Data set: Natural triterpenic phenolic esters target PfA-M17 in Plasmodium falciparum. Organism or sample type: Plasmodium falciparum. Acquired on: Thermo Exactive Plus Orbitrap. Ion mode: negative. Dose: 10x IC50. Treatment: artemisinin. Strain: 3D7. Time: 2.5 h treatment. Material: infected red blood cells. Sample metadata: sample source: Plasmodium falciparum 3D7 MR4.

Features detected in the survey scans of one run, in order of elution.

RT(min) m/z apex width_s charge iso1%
16.39 763.363 7.3e5 7 1 38
16.39 461.287 6.8e5 6 1 22
16.40 420.261 4.5e6 6 1 23
16.40 533.418 1.2e6 8 1 32
16.40 299.234 6.1e5 18 1 18
16.40 382.224 4.9e5 7 1 20
16.41 359.125 1.6e6 6 1 18
16.42 476.371 1.8e6 8 1 25
16.42 404.266 1.4e6 9 1 22
16.43 402.250 6.2e5 13 - -
16.43 392.266 5.6e5 11 1 22
16.43 292.177 5.1e5 10 1 17
16.44 270.244 2.1e6 7 1 17
16.44 306.192 2.0e6 9 1 16
16.44 501.336 8.0e5 6 1 26
16.44 336.203 5.9e5 9 - -
16.44 334.224 5.2e5 9 1 20
16.46 350.219 1.1e6 10 1 19
16.48 391.152 6.6e5 6 1 19
16.49 447.308 2.0e6 6 1 23
16.49 628.649 1.1e6 9 2 67
16.50 387.287 1.2e6 14 - -
16.50 431.277 1.2e6 6 1 24
16.50 286.203 7.2e5 9 1 20
16.51 314.198 2.0e6 9 1 18
16.51 892.406 2.0e6 7 1 46
16.52 315.229 5.6e5 16 1 19
16.53 263.153 1.0e6 12 1 13
16.54 296.223 6.6e5 9 - -
16.54 448.292 5.6e5 13 1 23
16.54 302.161 7.4e5 10 1 16
16.56 279.208 5.9e5 7 1 18
16.59 259.166 2.3e6 13 1 13
16.59 278.176 1.1e6 9 1 19
16.59 295.143 5.0e5 12 1 11
16.62 299.271 1.8e6 8 1 19
16.63 344.245 7.7e5 10 1 21
16.67 270.208 9.2e5 10 1 17
16.70 432.181 8.7e5 6 1 19
16.72 547.433 3.3e6 8 1 32
16.72 528.438 1.0e6 8 1 29
16.72 636.198 4.9e5 7 1 37
16.75 362.272 8.4e5 9 1 17
16.75 250.181 7.2e5 7 1 17
16.76 272.187 1.5e6 11 1 15
16.76 302.197 1.3e6 17 1 14
16.76 340.249 5.2e5 7 1 20
16.76 326.198 4.8e5 20 1 22
16.77 545.418 7.1e5 7 1 30
16.77 513.391 6.9e5 6 1 33
16.78 459.308 2.0e6 7 1 24
16.78 345.276 8.9e5 21 1 20
16.78 440.313 4.9e5 6 1 24
16.78 425.266 8.5e5 5 1 23
16.79 343.260 2.4e6 9 1 20
16.79 289.166 1.7e6 13 1 16
16.79 457.292 1.0e6 6 1 24
16.80 441.297 9.2e5 6 1 25
16.80 318.154 5.6e5 9 - -
16.81 261.134 3.4e6 8 1 13
16.81 401.339 1.9e6 16 1 24
16.82 471.271 5.1e5 6 1 24
16.85 294.112 6.0e5 6 1 14
16.85 369.276 5.0e5 9 1 22
16.86 260.187 9.2e5 9 1 15
16.89 533.417 6.9e5 7 1 30
16.90 284.187 2.4e6 8 1 18
16.92 405.283 7.5e5 7 1 20
16.92 600.496 7.2e5 8 1 28
16.93 587.501 4.7e5 6 1 37
16.94 300.246 5.6e5 8 1 20
16.95 601.516 2.7e6 6 1 37
16.95 527.407 5.3e5 6 1 32
16.96 314.270 6.2e5 8 1 20
16.97 286.166 2.1e6 8 1 15
16.97 445.365 7.5e5 8 1 24
16.97 262.166 4.7e5 7 1 15
16.97 459.381 4.7e6 7 1 28
16.97 423.323 1.2e6 7 1 27
16.97 559.396 8.8e5 12 1 30
16.97 544.433 8.7e5 7 1 28
16.98 284.260 1.0e6 12 1 19
16.99 397.307 3.1e6 9 1 25
16.99 301.177 7.8e5 9 - -
16.99 443.386 4.9e5 8 1 27
17.00 258.135 4.3e6 7 1 14
17.02 303.192 7.6e5 14 - -
17.02 373.307 4.9e5 23 1 23
17.07 529.422 3.5e6 7 1 32
17.08 387.287 2.1e6 7 1 20
17.08 388.271 9.1e5 8 1 20
17.08 372.903 6.8e5 174 - -
17.08 515.407 5.5e5 8 1 32
17.09 316.213 3.0e6 10 1 17
17.09 383.292 7.1e5 22 1 26
17.09 426.107 4.8e5 9 1 15
17.10 264.137 1.9e6 8 1 12
17.10 252.197 1.1e6 7 1 15
17.10 457.329 1.0e6 6 1 25
17.13 513.391 4.4e6 7 1 30
